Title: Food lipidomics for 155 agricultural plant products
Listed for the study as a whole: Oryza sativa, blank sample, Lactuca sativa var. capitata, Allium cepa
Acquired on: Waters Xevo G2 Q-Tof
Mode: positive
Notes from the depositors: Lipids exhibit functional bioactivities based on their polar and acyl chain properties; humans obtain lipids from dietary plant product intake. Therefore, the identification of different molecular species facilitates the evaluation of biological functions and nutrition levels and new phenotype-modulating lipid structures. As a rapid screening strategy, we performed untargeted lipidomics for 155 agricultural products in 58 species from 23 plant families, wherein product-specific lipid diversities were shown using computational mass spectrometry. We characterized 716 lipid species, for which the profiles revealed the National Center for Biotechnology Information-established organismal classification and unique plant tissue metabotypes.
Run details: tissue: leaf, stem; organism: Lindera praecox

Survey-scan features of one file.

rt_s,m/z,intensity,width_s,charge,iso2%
94,394.2344,4.4e2,5,-,-
94,269.1945,3.5e2,4,-,-
94,275.1630,3.4e2,2,-,-
94,871.4703,2.9e2,14,-,-
94,355.2732,6.1e2,4,-,-
94,331.2333,4.5e2,3,-,-
94,279.0985,3.7e2,1,-,-
94,515.3185,1.1e3,8,-,-
94,573.3725,3.7e2,6,-,-
94,197.0032,3.2e2,5,-,-
94,201.1677,3.9e2,3,-,-
95,394.2401,6.8e2,3,-,-
95,601.4396,5.0e2,2,-,-
95,539.3089,3.6e2,3,-,-
95,616.4080,2.8e2,3,-,-
95,856.4848,3.5e2,2,-,-
95,336.2626,3.1e2,2,-,-
95,606.2512,2.8e2,5,-,-
96,385.1660,1.1e3,6,-,-
96,515.3052,7.6e2,3,-,-
96,641.3586,3.8e2,3,-,-
96,279.1236,1.4e3,5,-,-
96,190.9588,7.5e2,12,-,-
96,872.4858,7.5e2,2,-,-
96,313.2729,6.3e2,4,-,-
96,522.3324,2.9e2,3,-,-
97,353.1019,1.4e3,4,-,-
97,128.1067,5.5e2,2,-,-
97,641.3777,5.2e2,3,-,-
97,600.4025,4.9e2,2,-,-
97,507.3379,4.7e2,1,-,-
97,243.2099,4.4e2,4,-,-
97,601.4140,5.1e2,5,1,66
97,219.1780,4.5e2,3,-,-
97,855.4790,4.5e2,1,-,-
97,457.3653,3.6e2,2,-,-
97,403.1793,3.6e2,3,-,-
97,181.0874,3.1e2,2,-,-
97,534.3490,2.9e2,4,-,-
97,284.3328,1.7e3,2,-,-
